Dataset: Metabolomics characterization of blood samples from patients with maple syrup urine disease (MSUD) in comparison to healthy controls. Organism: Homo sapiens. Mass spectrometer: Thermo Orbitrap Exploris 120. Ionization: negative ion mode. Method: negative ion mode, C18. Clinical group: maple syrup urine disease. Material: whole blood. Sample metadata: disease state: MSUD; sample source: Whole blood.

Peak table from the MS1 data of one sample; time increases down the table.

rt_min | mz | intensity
1.73 | 356.914 | 4.5e4
1.73 | 89.024 | 3.8e5
1.73 | 433.075 | 2.3e5
1.73 | 397.003 | 1.9e5
1.73 | 286.932 | 1.8e5
1.73 | 271.985 | 1.7e5
1.73 | 179.883 | 1.6e5
1.73 | 639.344 | 1.5e5
1.73 | 107.050 | 1.3e5
1.73 | 245.139 | 1.0e5
1.73 | 79.957 | 8.8e4
1.73 | 448.659 | 5.3e4
1.73 | 301.166 | 4.9e4
1.73 | 567.016 | 4.7e4
1.73 | 447.130 | 4.5e4
1.73 | 160.939 | 3.8e5
1.73 | 583.281 | 1.6e5
1.73 | 207.012 | 1.5e5
1.73 | 185.082 | 8.7e4
1.73 | 340.940 | 7.2e4
1.73 | 434.159 | 5.2e4
1.73 | 516.096 | 5.0e4
1.73 | 385.169 | 4.9e4
1.73 | 514.324 | 4.6e4
1.74 | 121.029 | 5.9e5
1.74 | 164.072 | 1.4e5
1.74 | 159.103 | 1.4e5
1.74 | 432.181 | 1.2e5
1.74 | 476.207 | 9.3e4
1.74 | 214.019 | 6.8e4
1.74 | 492.178 | 5.2e4
1.74 | 306.077 | 2.0e5
1.74 | 656.286 | 8.1e4
1.74 | 696.364 | 7.4e4
1.74 | 263.628 | 7.3e4
1.74 | 431.229 | 7.1e4
1.74 | 226.018 | 5.9e4
1.74 | 206.947 | 4.8e4
1.74 | 555.154 | 4.7e4
1.75 | 212.979 | 5.9e5
1.75 | 228.161 | 1.5e5
1.75 | 211.098 | 1.4e5
1.75 | 157.087 | 1.3e5
1.75 | 693.868 | 1.0e5
1.75 | 241.108 | 7.3e4
1.75 | 626.259 | 7.0e4
1.75 | 149.061 | 6.1e4
1.75 | 121.030 | 7.4e5
1.75 | 164.072 | 3.5e5
1.75 | 516.202 | 2.3e5
1.75 | 462.177 | 2.0e5
1.75 | 160.932 | 1.0e5
1.75 | 245.082 | 6.6e4
1.75 | 277.156 | 6.1e4
1.76 | 232.995 | 1.6e5
1.76 | 151.040 | 8.0e4
1.76 | 409.223 | 6.7e4
1.76 | 950.398 | 5.1e4
1.76 | 199.007 | 5.0e4
1.76 | 426.162 | 1.0e5
1.76 | 485.149 | 9.0e4
1.76 | 319.663 | 8.1e4
1.76 | 201.113 | 6.6e4
1.77 | 243.160 | 4.3e5
1.77 | 385.223 | 2.5e5
1.77 | 315.181 | 1.3e5
1.77 | 239.093 | 6.5e4
1.77 | 135.045 | 5.7e4
1.77 | 640.334 | 5.0e4
1.77 | 206.033 | 4.7e4
1.77 | 117.021 | 4.7e4
1.77 | 345.228 | 4.5e4
1.77 | 221.082 | 5.1e5
1.77 | 89.024 | 3.8e5
1.78 | 202.950 | 1.3e5
1.78 | 297.171 | 1.2e5
1.78 | 532.234 | 4.9e4
1.78 | 205.942 | 3.3e5
1.78 | 160.939 | 2.6e5
1.78 | 224.093 | 2.5e5
1.78 | 127.113 | 1.1e5
1.78 | 100.935 | 1.1e5
1.78 | 616.291 | 8.6e4
1.78 | 245.049 | 7.1e4
1.78 | 257.139 | 6.3e4
1.78 | 160.942 | 5.1e4
1.78 | 411.239 | 4.9e4
1.78 | 448.212 | 4.6e4
1.78 | 254.623 | 1.7e5
1.78 | 391.213 | 6.5e4
1.78 | 383.153 | 5.6e4
1.78 | 610.264 | 4.9e4
1.78 | 113.061 | 4.9e4
1.79 | 227.129 | 1.5e5
1.79 | 582.269 | 1.4e5
1.79 | 197.118 | 1.2e5
1.79 | 241.145 | 1.1e5
1.79 | 684.336 | 4.9e4
1.79 | 274.112 | 4.5e4
1.79 | 160.931 | 1.2e5
1.79 | 229.018 | 9.4e4
1.79 | 201.150 | 8.5e4
1.79 | 342.101 | 6.5e4
1.79 | 341.114 | 5.0e4
1.80 | 182.989 | 1.8e5
1.80 | 301.202 | 1.4e5
1.80 | 174.024 | 8.7e4
1.80 | 283.155 | 5.3e4
1.80 | 141.929 | 1.9e5
1.80 | 213.113 | 1.1e5
1.80 | 175.021 | 9.1e4
1.80 | 99.045 | 7.8e4
1.80 | 100.931 | 5.5e4
1.80 | 179.071 | 5.5e4
1.80 | 357.155 | 5.1e4
1.80 | 473.148 | 4.7e4
1.81 | 213.023 | 5.5e5
1.81 | 624.339 | 3.8e5
1.81 | 98.939 | 3.6e5
1.81 | 352.086 | 2.2e5
1.81 | 204.946 | 1.8e5
1.81 | 173.118 | 1.8e5
1.81 | 383.208 | 8.9e4
1.81 | 206.947 | 6.8e4
1.81 | 329.197 | 5.9e4
1.81 | 674.322 | 5.6e4
1.81 | 580.253 | 5.3e4
1.81 | 317.161 | 4.7e4
1.81 | 142.925 | 7.5e5
1.81 | 131.944 | 6.6e5
1.81 | 405.119 | 1.7e5
1.81 | 370.232 | 1.3e5
1.81 | 528.264 | 1.2e5
1.81 | 297.134 | 1.0e5
1.81 | 393.228 | 9.2e4
1.81 | 401.218 | 8.1e4
1.81 | 407.044 | 5.6e4
1.81 | 218.986 | 5.2e4
1.82 | 229.087 | 6.8e5
1.82 | 158.037 | 6.6e5
1.82 | 202.091 | 5.5e5
1.82 | 263.628 | 2.6e5
1.82 | 335.112 | 1.6e5
1.82 | 329.012 | 1.6e5
1.82 | 202.064 | 1.3e5
1.82 | 311.090 | 1.1e5
1.82 | 405.049 | 1.1e5
1.82 | 406.046 | 1.1e5
1.82 | 469.154 | 9.4e4
1.82 | 369.174 | 8.1e4
1.82 | 334.115 | 7.5e4
1.82 | 155.071 | 6.8e4
1.82 | 297.075 | 5.5e4
1.82 | 129.092 | 5.0e4
1.82 | 539.159 | 4.8e4
1.82 | 625.718 | 4.8e4
1.82 | 173.955 | 4.4e5
1.82 | 225.124 | 4.2e5
1.82 | 257.176 | 3.6e5
1.82 | 205.123 | 1.7e5
1.82 | 446.291 | 9.9e4
1.82 | 608.248 | 9.5e4
1.82 | 445.245 | 8.0e4
1.82 | 413.255 | 7.7e4
1.82 | 227.038 | 7.3e4
1.82 | 601.323 | 6.8e4
1.82 | 100.936 | 5.7e4
1.82 | 628.347 | 5.4e4
1.82 | 269.139 | 5.3e4
1.82 | 392.031 | 5.1e4
1.82 | 369.228 | 4.9e5
1.82 | 259.112 | 4.2e5
1.82 | 319.119 | 3.5e5
1.82 | 136.040 | 1.3e5
1.82 | 99.926 | 1.3e5
1.82 | 517.175 | 1.0e5
1.82 | 371.244 | 9.9e4
1.82 | 165.041 | 9.6e4
1.82 | 138.020 | 9.3e4
1.82 | 289.166 | 5.0e4
1.82 | 173.028 | 4.6e4
1.83 | 199.134 | 3.4e5
1.83 | 287.223 | 1.5e5
1.83 | 500.207 | 1.3e5
1.83 | 161.943 | 4.7e4
1.83 | 201.952 | 8.3e4
1.83 | 161.938 | 7.0e4
1.83 | 236.096 | 6.4e4
1.83 | 119.024 | 4.7e4
1.83 | 222.077 | 4.7e4
1.84 | 131.944 | 7.1e5
1.84 | 121.031 | 6.5e4
1.84 | 189.036 | 5.3e4
1.84 | 378.102 | 5.2e4
1.84 | 631.241 | 5.2e4
1.84 | 188.040 | 4.9e4
1.84 | 215.165 | 2.7e5
1.84 | 253.145 | 1.8e5
1.84 | 165.092 | 1.4e5
1.84 | 564.258 | 1.1e5
